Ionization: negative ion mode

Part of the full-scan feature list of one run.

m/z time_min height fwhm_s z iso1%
739.187 4.54 2.6e1 5 - -
223.091 4.54 2.1e1 3 - -
372.033 4.54 7.1e0 7 - -
581.170 4.56 2.2e1 4 - -
501.141 4.57 3.5e1 3 - -
647.025 4.57 2.3e1 2 - -
421.152 4.57 2.1e1 3 - -
183.012 4.57 1.6e1 8 - -
591.150 4.57 1.3e1 4 - -
145.929 4.58 8.1e0 5 - -
103.919 4.59 1.3e1 6 - -
697.184 4.60 1.0e1 3 - -
419.113 4.61 1.3e1 3 - -
117.926 4.61 9.1e0 4 - -
792.980 4.62 1.6e1 3 - -
862.300 4.62 1.6e1 2 - -
162.985 4.62 1.2e1 5 - -
1001.295 4.62 6.1e0 4 - -
795.229 4.63 3.8e1 4 - -
1007.327 4.63 9.8e0 3 - -
975.349 4.66 3.3e1 5 - -
386.105 4.66 1.3e1 4 - -
427.192 4.67 3.7e1 3 - -
153.087 4.67 1.4e1 3 - -
146.940 4.67 1.1e1 4 - -
567.176 4.67 9.1e0 5 - -
477.060 4.68 3.5e1 6 - -
206.972 4.68 1.5e1 3 - -
943.311 4.68 1.0e1 5 - -
162.976 4.68 1.1e1 4 - -
183.008 4.69 2.0e1 5 - -
811.200 4.69 9.1e0 4 - -
687.230 4.69 6.1e0 3 - -
160.887 4.69 5.1e0 4 - -
147.887 4.70 3.5e0 6 - -
656.173 4.72 6.1e0 3 - -
269.091 4.73 2.0e1 5 - -
103.921 4.73 1.1e1 2 - -
432.096 4.73 3.0e0 3 - -
115.919 4.74 1.8e1 4 - -
555.215 4.74 2.9e1 4 - -
161.040 4.74 1.7e1 4 - -
134.985 4.74 1.0e1 8 - -
113.019 4.75 1.0e1 6 - -
207.009 4.76 1.7e1 4 - -
718.263 4.77 2.9e1 8 - -
353.100 4.79 3.9e1 4 - -
102.950 4.79 2.2e1 4 - -
977.270 4.79 7.1e0 4 - -
632.086 4.79 1.6e1 3 - -
162.979 4.79 1.3e1 4 - -
118.990 4.79 6.1e0 8 - -
719.250 4.80 1.7e1 5 - -
646.993 4.80 1.3e1 6 - -
464.127 4.80 1.0e1 4 - -
955.276 4.80 6.1e0 5 - -
225.108 4.82 2.4e1 5 - -
217.861 4.82 7.1e0 7 - -
195.063 4.83 2.7e1 8 - -
183.013 4.84 2.1e1 4 - -
100.935 4.84 9.5e0 4 - -
919.295 4.84 8.1e0 3 - -
173.873 4.85 9.8e0 2 - -
447.054 4.85 8.1e0 5 - -
474.129 4.86 1.7e1 5 - -
117.932 4.86 8.1e0 11 - -
402.116 4.90 3.2e1 6 - -
371.056 4.90 2.3e1 3 - -
1805.182 4.90 2.3e1 2 - -
832.971 4.90 1.9e1 4 - -
271.047 4.90 1.7e1 3 - -
1470.106 4.90 1.1e1 3 - -
740.049 4.90 3.9e1 4 - -
1465.106 4.90 3.7e1 3 - -
342.095 4.90 3.6e1 3 - -
749.056 4.90 3.3e1 4 - -
699.099 4.90 3.1e1 7 - -
650.175 4.90 2.5e1 5 - -
428.954 4.90 2.3e1 4 - -
745.042 4.90 2.1e1 4 - -
800.075 4.90 2.1e1 5 - -
372.047 4.90 1.8e1 7 - -
501.903 4.90 1.3e1 4 - -
719.069 4.91 4.1e1 2 - -
166.056 4.91 4.0e1 6 - -
764.032 4.91 3.4e1 5 - -
831.984 4.91 3.1e1 4 - -
479.995 4.91 2.7e1 5 - -
151.036 4.91 2.2e1 3 - -
1096.098 4.91 2.1e1 4 - -
323.032 4.91 2.1e1 6 - -
804.032 4.92 2.5e1 5 - -
823.286 4.92 2.5e1 5 - -
777.063 4.92 2.3e1 4 - -
150.021 4.92 1.3e1 8 - -
710.122 4.92 1.1e1 5 - -
422.999 4.93 3.7e1 5 - -
465.917 4.93 2.8e1 4 - -
770.021 4.93 2.7e1 4 - -
446.103 4.93 2.7e1 6 - -
265.074 4.95 1.8e1 4 - -
482.011 4.95 1.7e1 3 - -
467.160 4.96 2.9e1 4 - -
590.981 4.96 1.9e1 4 - -
509.909 4.96 1.0e1 4 - -
885.022 4.96 3.6e1 3 - -
715.072 4.97 2.0e1 6 - -
183.014 4.97 1.9e1 4 - -
757.021 4.97 1.6e1 3 - -
746.056 4.97 9.3e0 5 - -
187.936 4.98 4.1e1 5 - -
135.042 4.98 2.5e1 3 - -
116.006 4.99 2.4e1 4 - -
203.935 4.99 1.4e1 4 - -
1110.051 4.99 1.1e1 4 - -
143.949 5.00 3.8e1 5 - -
231.928 5.00 3.1e1 5 - -
1125.015 5.00 2.8e1 6 - -
829.981 5.00 1.5e1 4 - -
681.150 5.00 1.2e1 4 - -
775.020 5.00 1.2e1 2 - -
350.988 5.01 8.4e0 4 - -
753.216 5.01 2.6e1 6 - -
498.077 5.01 6.1e0 4 - -
469.199 5.02 2.7e1 5 - -
823.287 5.03 9.8e0 3 - -
539.118 5.04 9.1e0 4 - -
358.128 5.07 3.3e1 3 - -
145.925 5.07 5.1e0 4 - -
618.086 5.07 3.2e1 5 - -
779.305 5.07 6.1e0 3 - -
117.933 5.07 6.1e0 6 - -
505.128 5.08 2.1e1 5 - -
662.110 5.08 6.1e0 3 - -
791.264 5.10 1.5e1 4 - -
183.004 5.10 1.3e1 4 - -
710.246 5.10 7.1e0 3 - -
428.100 5.11 1.4e1 4 - -
612.081 5.11 7.1e0 5 - -
222.054 5.12 1.7e1 4 - -
178.977 5.12 1.1e1 5 - -
841.283 5.12 9.8e0 5 - -
367.167 5.13 2.8e1 3 - -
657.091 5.13 2.5e1 5 - -
401.117 5.13 1.6e1 5 - -
515.012 5.13 1.5e1 6 - -
146.933 5.13 1.0e1 5 - -
627.145 5.13 9.1e0 6 - -
134.985 5.14 1.2e1 3 - -
205.123 5.14 9.1e0 3 - -
388.014 5.14 4.1e0 6 - -
591.149 5.15 2.2e1 4 - -
178.059 5.15 7.1e0 4 - -
561.106 5.16 8.4e0 6 - -
206.967 5.17 1.5e1 8 - -
271.137 5.17 1.1e1 4 - -
537.317 5.18 1.5e1 10 - -
909.318 5.18 8.1e0 3 - -
790.146 5.18 4.1e0 4 - -
235.090 5.18 3.7e1 3 - -
761.237 5.18 1.0e1 4 - -
533.158 5.19 2.6e1 4 - -
103.919 5.19 1.3e1 5 - -
966.228 5.19 5.1e0 3 - -
353.089 5.20 2.6e1 4 - -
190.925 5.20 6.1e0 4 - -
100.927 5.21 8.1e0 5 - -
162.981 5.22 1.3e1 5 - -
585.175 5.22 1.0e1 5 - -
791.227 5.22 6.1e0 4 - -
112.982 5.22 6.1e0 5 - -
730.027 5.23 3.1e1 10 - -
577.145 5.23 7.1e0 4 - -
114.931 5.23 4.1e0 4 - -
173.866 5.24 7.1e0 4 - -
504.057 5.26 2.5e1 5 - -
178.978 5.26 1.0e1 3 - -
121.027 5.27 2.5e1 4 - -
564.000 5.27 2.4e1 4 - -
687.951 5.27 1.0e1 5 - -
118.989 5.27 7.1e0 4 - -
845.248 5.28 1.2e1 6 - -
747.270 5.28 6.1e0 5 - -
947.152 5.29 3.9e1 4 - -
963.133 5.29 3.2e1 3 - -
463.294 5.29 9.4e0 5 - -
517.126 5.29 7.1e0 5 - -
518.003 5.29 2.7e1 4 - -
981.098 5.29 2.3e1 3 - -
546.042 5.29 1.3e1 3 - -
576.990 5.30 3.8e1 6 - -
530.070 5.30 1.8e1 4 - -
223.060 5.31 3.4e1 5 - -
745.304 5.31 2.2e1 6 - -
152.893 5.31 1.7e1 3 - -
117.928 5.31 7.1e0 7 - -
781.279 5.32 3.6e1 5 - -
634.046 5.32 7.1e0 3 - -
115.002 5.32 7.1e0 4 - -
745.290 5.33 2.2e1 6 - -
